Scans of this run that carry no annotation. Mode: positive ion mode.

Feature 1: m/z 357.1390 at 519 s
133.108 40
149.131 44
159.127 37
177.062 60
187.120 46
191.076 33
215.080 34
227.161 35
254.172 33
270.176 43
271.197 32
271.212 44
282.196 35
296.295 54
317.187 100
317.213 68
355.214 35
355.231 35

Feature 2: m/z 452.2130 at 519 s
111.046 25
137.095 24
189.912 15
197.141 36
231.066 33
242.284 24
244.137 17
258.998 28
285.298 17
295.246 34
321.146 14
343.132 22
365.174 17
366.671 19
371.124 100
411.229 63
434.330 22
435.234 36

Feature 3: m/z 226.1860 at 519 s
68.016 3
74.059 4
83.081 2
88.076 19
88.081 12
98.962 2
100.938 2
101.975 2
102.090 5
102.100 2
109.110 2
144.139 100
145.019 2
145.142 8
146.119 2
146.144 1
182.125 2
210.133 2

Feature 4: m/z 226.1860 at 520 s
57.071 1
57.079 2
67.060 2
69.072 1
74.061 7
83.043 1
83.087 3
88.077 23
98.964 1
102.090 10
102.099 2
109.100 2
144.139 100
145.140 7
145.147 3
157.113 1
181.108 2
212.117 2

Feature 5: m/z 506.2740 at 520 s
273.153 12
277.182 13
287.157 4
305.175 83
306.179 13
333.164 10
333.179 16
337.116 9
337.201 35
337.225 8
338.201 5
348.308 5
365.196 100
366.202 25
369.230 11
397.228 5
446.257 5
506.277 9

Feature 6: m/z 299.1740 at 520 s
100.081 18
105.071 19
133.102 14
143.087 16
155.080 46
155.090 73
159.119 56
159.127 15
173.138 15
184.127 13
197.132 47
200.153 20
210.140 12
211.148 25
211.158 23
253.196 100
254.196 14
254.212 25

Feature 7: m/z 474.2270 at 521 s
139.112 46
257.031 77
265.136 40
273.155 100
275.106 57
277.087 44
283.076 37
309.160 54
309.176 42
317.102 86
351.104 54
351.127 54
352.088 77
381.119 44
393.107 90
413.147 37
426.362 41
456.172 47

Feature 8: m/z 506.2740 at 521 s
245.152 5
273.148 7
277.184 6
287.165 5
305.176 68
306.175 9
306.196 5
333.173 33
334.176 5
337.116 7
337.208 12
338.197 4
365.197 100
366.195 16
366.213 9
369.230 7
397.233 5
506.273 6

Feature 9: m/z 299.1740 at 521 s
100.079 79
115.053 18
118.084 19
131.084 17
133.100 44
145.117 17
155.086 76
156.088 37
159.117 29
169.106 40
183.120 23
197.139 61
199.143 20
211.153 19
228.177 24
253.192 67
253.206 100
282.231 19

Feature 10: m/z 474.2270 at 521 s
105.071 20
162.134 19
185.810 20
229.144 19
233.146 31
248.206 22
286.181 19
301.305 39
303.216 21
350.130 39
350.233 22
352.093 47
369.130 20
381.151 48
392.246 29
393.125 100
394.132 23
415.262 23

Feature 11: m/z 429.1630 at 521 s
167.116 17
187.120 28
238.116 19
245.160 100
246.154 15
249.177 15
255.135 15
257.818 17
273.149 51
277.184 48
287.164 15
304.081 15
305.169 17
305.181 38
332.144 17
348.221 27
389.185 20
389.248 29

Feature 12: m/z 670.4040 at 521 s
152.106 42
152.114 31
213.117 16
227.134 15
252.189 22
252.203 100
253.194 18
271.204 11
365.198 10
401.215 21
482.313 42
482.336 12
496.326 33
529.418 19
552.322 25
652.386 15
652.415 37
670.397 17

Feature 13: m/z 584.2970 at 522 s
85.034 59
181.124 69
196.169 49
240.150 86
261.104 55
264.156 59
287.161 47
307.238 51
317.062 100
322.172 47
339.180 51
344.103 55
349.182 92
395.227 55
476.143 53
485.283 51
497.295 51
522.705 57

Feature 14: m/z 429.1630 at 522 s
159.087 51
171.116 22
184.004 20
217.159 33
217.200 19
227.148 41
245.155 62
253.207 20
273.146 100
274.161 44
277.185 69
287.175 35
301.163 40
305.173 80
315.176 29
348.223 20
393.290 19
412.372 29

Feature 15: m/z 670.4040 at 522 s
79.060 12
152.114 29
170.125 6
188.106 7
227.128 18
238.179 12
252.198 100
253.197 8
267.191 7
326.235 7
387.203 9
401.219 14
482.315 29
482.340 7
496.332 80
500.332 10
652.400 12
652.422 19

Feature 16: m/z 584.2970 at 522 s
177.111 49
209.126 34
219.138 95
307.267 38
324.098 31
342.229 57
343.146 51
375.164 37
377.666 100
425.243 57
482.290 37
484.785 31
495.095 47
503.266 43
515.271 49
543.212 92
543.240 34
566.338 52

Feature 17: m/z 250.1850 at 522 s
83.054 4
83.093 6
107.089 21
111.051 4
121.110 7
133.101 6
135.119 8
206.095 7
207.107 27
208.108 14
208.177 4
220.117 21
221.122 30
222.127 26
234.131 11
235.138 100
236.139 9
236.150 5

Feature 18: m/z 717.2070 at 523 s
139.914 5
229.051 9
265.104 4
265.122 5
348.159 4
401.738 2
421.214 3
427.121 3
469.252 3
481.250 3
542.665 6
551.400 9
573.717 4
597.783 2
611.259 6
613.369 4
672.818 4
717.205 100

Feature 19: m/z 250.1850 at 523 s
83.086 5
107.085 4
109.101 14
121.105 6
149.133 6
163.151 5
206.098 9
207.106 14
208.114 13
220.108 5
220.117 7
221.122 66
222.124 27
222.135 11
234.125 9
234.141 5
235.138 100
236.134 8

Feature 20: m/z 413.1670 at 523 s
105.030 57
115.055 55
121.103 45
133.098 48
149.023 93
150.025 68
162.957 98
165.096 48
173.088 57
225.166 57
238.145 58
259.131 63
268.267 55
297.035 75
297.049 66
313.135 100
373.246 47
373.291 55

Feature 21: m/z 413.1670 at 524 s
149.019 43
160.979 48
210.099 31
257.114 32
265.199 33
273.958 24
274.164 36
279.154 25
283.083 29
288.139 27
290.139 26
297.047 100
335.165 28
337.144 24
355.156 25
376.238 28
381.166 36
401.111 29

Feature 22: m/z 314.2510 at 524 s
105.077 5
131.090 10
145.064 6
147.081 8
147.125 5
157.063 10
161.118 7
171.085 15
187.115 100
188.116 6
199.110 10
199.149 6
200.153 10
209.129 8
213.128 7
227.146 16
227.156 6
274.215 9

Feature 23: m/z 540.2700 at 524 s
101.067 34
127.111 32
193.165 29
244.012 38
260.107 31
263.128 26
267.132 60
369.263 29
386.107 38
389.256 26
402.256 26
418.181 100
421.224 26
441.812 28
458.194 29
476.806 33
499.012 28
503.267 38

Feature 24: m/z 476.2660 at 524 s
121.034 18
207.068 18
207.132 17
232.154 18
254.116 30
257.155 15
279.052 15
351.076 22
353.077 29
353.093 64
354.091 18
375.166 29
389.301 17
394.094 34
394.117 100
395.120 43
415.326 26
458.311 19

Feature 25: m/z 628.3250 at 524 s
133.110 75
146.021 62
146.094 32
149.095 31
157.088 32
211.097 44
248.157 35
273.087 35
343.122 67
393.173 48
436.811 44
516.668 43
520.160 36
528.028 57
531.358 32
549.117 100
575.333 34
610.306 48

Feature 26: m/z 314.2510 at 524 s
117.068 5
129.076 1
131.086 2
145.069 2
147.079 2
171.080 7
171.124 2
173.095 2
185.101 2
187.114 100
199.110 8
213.126 3
227.062 2
227.136 2
227.146 2
227.158 4
242.198 1
269.193 3

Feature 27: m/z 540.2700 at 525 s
121.067 69
165.171 100
258.128 65
338.406 63
343.135 73
358.181 50
359.125 54
383.161 48
385.252 48
400.121 63
407.305 48
413.056 88
414.144 67
488.258 96
497.249 56
509.185 67
524.621 52

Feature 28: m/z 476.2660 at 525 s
100.127 12
105.077 11
109.097 8
121.071 11
173.140 8
187.990 9
235.100 8
280.958 14
353.086 100
353.102 24
354.093 23
378.038 8
394.092 20
394.119 47
395.119 18
412.123 8
463.297 13
474.263 9

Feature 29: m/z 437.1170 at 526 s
142.122 40
206.197 30
223.129 32
239.233 29
240.241 47
245.077 30
253.207 100
257.239 36
260.158 27
334.264 33
336.171 33
337.105 54
337.152 26
356.081 29
356.217 26
374.304 26
377.205 35
378.129 31

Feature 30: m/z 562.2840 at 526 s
110.036 44
133.060 44
134.070 54
207.076 48
226.182 67
251.157 48
335.279 61
363.441 44
390.874 50
421.178 100
427.765 76
445.282 59
490.325 61
514.302 46
521.250 57
544.358 44
545.241 78
545.355 87

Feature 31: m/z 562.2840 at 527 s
85.103 42
89.065 62
105.069 33
167.071 43
193.119 39
278.231 45
364.658 42
385.106 52
396.274 39
429.336 36
440.980 100
454.433 33
476.286 45
481.318 41
518.318 38
530.177 41
533.295 43
556.362 36

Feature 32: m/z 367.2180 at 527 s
98.989 18
125.981 12
167.010 7
173.136 8
177.159 12
179.073 9
198.047 10
224.045 8
227.108 10
235.188 7
246.220 9
268.135 11
281.097 9
297.245 14
327.195 100
327.210 20
350.248 9
354.893 8

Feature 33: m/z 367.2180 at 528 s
87.049 12
98.987 20
113.094 7
123.985 9
152.146 8
169.102 8
178.010 7
208.114 9
216.172 7
246.231 17
274.161 9
297.217 11
297.256 9
327.052 12
327.159 9
327.195 100
336.178 8
353.281 9

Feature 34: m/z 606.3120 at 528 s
87.038 22
117.092 16
210.111 22
227.114 16
301.177 25
315.020 100
320.122 24
320.176 16
328.086 23
337.109 19
361.115 18
423.277 16
424.778 25
442.981 19
462.125 17
484.695 18
526.283 21
570.324 18

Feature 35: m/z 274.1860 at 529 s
81.072 37
105.035 54
134.106 31
147.111 38
157.107 37
160.117 62
170.109 62
173.066 48
177.056 46
196.129 100
213.125 40
215.173 30
217.190 58
234.195 95
244.124 46
256.221 29
259.135 36
259.149 37

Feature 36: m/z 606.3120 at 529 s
166.094 39
193.155 35
235.162 39
237.114 35
293.878 66
297.162 51
315.227 37
469.136 42
479.256 45
485.064 46
494.944 37
511.545 100
520.986 37
532.246 44
541.211 52
543.326 44
565.344 55
598.694 79

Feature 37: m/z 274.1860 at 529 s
105.033 15
105.068 30
110.066 12
122.061 100
133.073 26
133.103 17
142.081 14
190.133 14
216.087 12
218.101 36
220.117 21
224.128 13
232.114 22
233.195 16
234.185 13
259.133 28
260.128 11
260.163 16

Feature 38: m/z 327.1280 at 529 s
105.075 100
109.100 51
120.080 63
121.067 59
147.082 62
154.086 49
199.129 38
211.117 41
214.106 37
228.082 44
245.220 38
257.216 79
259.060 63
265.159 60
287.157 40
287.206 50
300.124 43
322.120 46

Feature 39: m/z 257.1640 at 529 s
67.057 38
81.074 48
95.088 100
97.109 41
105.032 77
105.040 95
106.037 46
109.098 55
133.100 42
168.090 55
171.107 42
172.111 47
176.104 44
176.116 72
185.126 72
186.127 39
187.159 45
243.118 47

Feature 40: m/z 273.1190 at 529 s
83.089 12
105.067 10
133.062 8
143.087 15
143.095 9
165.070 19
169.101 28
171.086 12
171.118 14
172.090 7
180.095 9
185.131 9
186.141 16
195.118 100
196.121 15
197.136 12
213.136 10
214.134 12

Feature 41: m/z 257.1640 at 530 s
81.069 19
83.086 15
91.057 15
95.087 54
97.100 16
109.104 30
121.103 13
123.122 13
131.057 15
137.136 17
158.099 24
174.088 19
176.107 100
186.123 31
198.140 17
201.108 14
213.111 15
239.176 15

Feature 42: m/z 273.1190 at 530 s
105.074 6
133.066 25
143.088 16
157.106 6
165.067 9
165.079 9
169.103 30
171.084 17
180.095 20
185.129 9
185.135 18
195.116 100
195.128 24
196.118 7
196.126 7
197.134 6
213.127 30
223.115 8

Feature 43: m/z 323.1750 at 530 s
129.066 8
143.085 45
143.097 9
144.091 100
145.108 12
155.087 8
172.097 9
173.106 10
186.135 29
203.147 19
208.074 7
211.169 10
213.128 12
213.138 13
214.131 27
237.028 7
241.096 10
284.309 7

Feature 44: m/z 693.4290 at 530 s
133.101 37
207.067 68
253.149 30
307.167 60
342.248 26
381.167 40
413.120 100
469.245 34
475.255 30
477.286 33
561.159 37
579.334 26
581.685 33
613.372 27
622.337 30
630.358 30
654.228 42
677.210 36

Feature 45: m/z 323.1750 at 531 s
129.071 11
143.083 100
143.095 50
144.088 69
144.097 38
145.100 25
147.090 19
186.135 41
186.146 63
189.053 11
195.129 11
214.127 63
214.138 24
247.131 19
263.216 11
269.204 21
290.087 13
306.150 13

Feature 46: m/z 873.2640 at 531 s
111.044 1
158.051 1
279.115 1
510.568 1
512.145 1
515.256 2
659.176 1
666.000 1
709.201 1
741.358 1
803.920 1
813.854 1
827.318 1
834.708 1
836.703 1
849.374 1
855.408 1
873.260 100

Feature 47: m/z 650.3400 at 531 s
149.099 47
185.128 72
197.118 47
308.195 28
335.192 33
372.258 100
373.143 44
397.341 33
491.818 47
509.210 28
518.051 40
519.282 33
550.156 35
579.383 29
606.300 31
607.890 45
609.302 69
611.831 36

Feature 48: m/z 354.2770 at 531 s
80.029 35
95.083 27
103.084 58
127.037 29
135.127 47
145.958 100
171.082 36
189.092 45
189.115 35
203.140 45
213.130 42
223.123 28
230.894 35
231.149 57
231.864 28
251.166 36
254.867 91
293.095 41

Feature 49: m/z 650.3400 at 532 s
59.016 7
122.069 9
188.095 6
214.085 6
306.866 13
317.174 6
325.240 9
386.129 8
406.174 7
430.375 11
450.942 6
472.216 7
509.255 9
531.659 7
606.380 7
621.296 10
627.285 8
650.350 100

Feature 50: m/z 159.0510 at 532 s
89.042 4
91.052 5
91.058 10
92.059 6
114.049 5
115.055 100
116.044 4
116.059 19
116.066 24
128.072 11
129.072 5
131.057 8
131.091 8
141.071 38
144.054 22
144.064 17
145.058 9
145.064 7

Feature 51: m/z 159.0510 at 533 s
89.007 6
91.055 33
91.061 44
105.066 5
112.982 5
115.055 100
115.063 26
116.058 23
116.067 48
117.071 21
129.068 5
130.082 6
131.086 11
141.064 10
141.074 28
144.049 19
144.060 78
145.057 5

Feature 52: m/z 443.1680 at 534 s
158.113 3
178.970 3
203.155 3
231.133 8
265.150 5
266.168 4
267.145 5
278.194 3
279.021 4
291.164 7
361.136 100
361.171 6
362.139 20
362.278 7
363.171 5
402.201 3
402.278 3
426.298 3

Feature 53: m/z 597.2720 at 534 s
110.039 6
123.038 8
210.090 100
237.176 7
296.196 6
309.129 14
310.142 17
310.154 8
375.165 13
395.783 6
409.175 7
411.186 6
411.196 16
430.143 7
461.299 6
546.252 8
552.318 7
568.307 6

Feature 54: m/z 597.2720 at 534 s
110.032 18
110.040 6
149.100 6
180.089 6
210.090 100
211.084 8
237.081 8
280.203 7
309.139 8
309.149 9
311.150 14
398.141 7
399.173 13
477.266 8
488.289 6
526.109 6
564.358 9
586.754 7

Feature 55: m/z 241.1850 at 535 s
81.068 40
88.076 36
95.085 38
121.105 58
131.082 21
147.117 22
159.025 35
159.080 21
171.107 56
173.049 31
182.114 24
199.145 21
200.195 22
200.205 70
214.062 26
223.109 23
226.073 63
227.081 100

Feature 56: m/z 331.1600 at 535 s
105.070 50
119.034 100
123.045 48
131.053 83
136.161 41
169.094 59
187.110 53
203.173 47
233.059 47
234.224 79
249.165 41
251.194 43
265.148 43
289.154 74
290.226 67
291.175 83
291.188 79
301.281 50

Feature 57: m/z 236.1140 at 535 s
79.063 21
81.052 9
93.077 11
115.058 10
119.090 9
123.119 10
133.074 8
133.103 9
194.097 16
195.127 10
206.096 19
207.099 9
207.112 9
208.108 24
208.120 14
209.122 10
220.115 16
221.121 100

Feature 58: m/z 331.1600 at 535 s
109.099 24
135.098 37
137.136 22
143.999 21
147.083 21
160.112 23
184.031 25
189.095 30
211.111 26
216.105 23
240.278 28
243.175 22
255.127 24
271.184 39
272.947 22
274.180 29
291.175 100
291.185 67

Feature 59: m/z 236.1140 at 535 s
71.045 5
77.039 6
92.975 9
120.077 4
142.073 6
149.921 6
153.069 4
168.085 6
179.083 6
184.115 4
205.093 5
207.101 5
207.107 14
208.098 10
208.113 31
220.112 25
221.123 100
222.133 8

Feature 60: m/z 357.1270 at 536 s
95.090 29
105.038 49
111.089 34
120.083 31
148.053 25
166.061 77
187.153 25
199.120 53
205.159 33
205.166 100
233.080 38
233.149 34
233.163 39
233.173 25
247.128 36
266.141 25
316.168 30
317.193 44

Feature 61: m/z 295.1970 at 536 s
83.051 29
95.091 51
105.075 73
107.095 32
109.106 62
140.921 38
147.119 32
165.133 45
175.149 32
206.207 73
210.133 29
211.129 49
222.127 34
238.152 29
239.168 62
250.235 29
252.181 100
267.204 91

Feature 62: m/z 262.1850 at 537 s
95.076 35
95.087 54
119.087 100
125.102 43
138.969 39
147.115 61
175.152 83
181.141 43
206.111 55
207.104 61
218.092 64
220.115 90
220.218 42
223.121 53
235.130 63
235.139 44
246.129 90
247.148 40

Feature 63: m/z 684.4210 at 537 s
152.104 16
152.112 32
227.133 36
228.148 8
252.198 100
253.204 22
268.304 13
397.226 14
415.226 15
416.252 9
461.694 16
496.324 72
496.344 42
497.336 17
566.340 18
666.430 21
667.424 17
684.418 10

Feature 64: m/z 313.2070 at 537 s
77.039 55
93.069 90
93.079 45
109.101 43
109.107 87
121.094 48
121.100 51
133.096 54
135.126 97
139.007 45
147.077 43
163.152 54
235.178 45
239.095 78
257.215 45
258.199 91
272.208 100
273.146 49

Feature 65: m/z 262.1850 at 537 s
91.056 70
95.092 37
105.068 67
107.096 71
116.939 45
119.088 45
133.099 62
147.123 56
149.033 79
156.102 39
203.146 38
207.108 69
220.117 87
221.115 100
221.131 44
235.135 56
246.131 55
247.142 51

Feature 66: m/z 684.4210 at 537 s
152.108 34
152.115 22
227.126 31
227.140 20
252.193 70
252.204 24
253.203 27
270.220 17
326.242 19
415.224 17
415.239 26
478.314 16
496.326 100
496.349 16
497.333 36
514.347 17
566.336 22
666.430 39

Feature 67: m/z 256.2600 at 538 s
67.052 24
81.075 26
83.086 54
93.077 18
95.086 38
123.116 27
137.134 38
171.108 35
186.098 20
199.137 100
200.103 19
214.129 40
215.128 20
226.158 25
227.089 26
228.079 27
241.089 36
241.102 45

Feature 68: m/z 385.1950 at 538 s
95.084 3
135.077 3
139.081 4
149.101 4
187.151 4
205.155 30
205.163 24
206.161 5
215.143 8
233.155 100
234.159 7
234.174 4
237.194 4
247.168 3
265.177 9
293.182 4
344.227 5
344.241 11

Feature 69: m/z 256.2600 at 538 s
69.068 51
81.069 47
95.091 95
109.102 69
117.072 45
136.075 55
137.134 58
171.106 82
172.078 47
185.125 98
186.091 50
199.139 51
211.051 47
214.123 100
226.075 47
238.156 71
241.084 48
241.103 75

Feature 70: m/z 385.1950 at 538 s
121.101 5
145.113 4
149.135 10
163.115 5
169.136 5
177.164 6
187.149 10
205.160 94
206.161 11
215.143 11
215.155 7
233.153 100
233.168 18
234.154 15
265.185 6
293.171 4
344.226 27
344.241 10

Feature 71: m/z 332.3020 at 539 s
58.065 3
91.055 84
92.059 3
240.269 100
241.273 14

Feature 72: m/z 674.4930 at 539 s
59.048 17
59.053 7
115.077 8
117.088 63
117.095 75
118.095 6
175.131 100
175.139 46
176.135 12
233.176 56
234.177 13
268.314 7
274.102 6
291.222 9
309.228 8
322.237 12
544.292 8
573.334 7

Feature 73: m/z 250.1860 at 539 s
93.070 5
95.086 5
107.082 6
109.097 9
109.106 10
135.118 4
169.140 5
208.108 8
220.114 13
221.123 100
222.128 10
222.140 7
223.128 4
234.140 5
235.121 4
235.134 13
235.145 18
236.136 9

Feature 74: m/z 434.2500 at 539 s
200.011 3
205.164 14
206.165 6
206.181 3
219.134 3
233.155 93
234.156 4
234.166 3
243.139 3
247.172 3
261.153 6
265.182 39
293.178 100
294.179 11
297.209 22
298.212 3
325.204 5
357.231 7

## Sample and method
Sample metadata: run type: blank
Project: CoverCrop RootExudates LCMS/MS DDA
Accession: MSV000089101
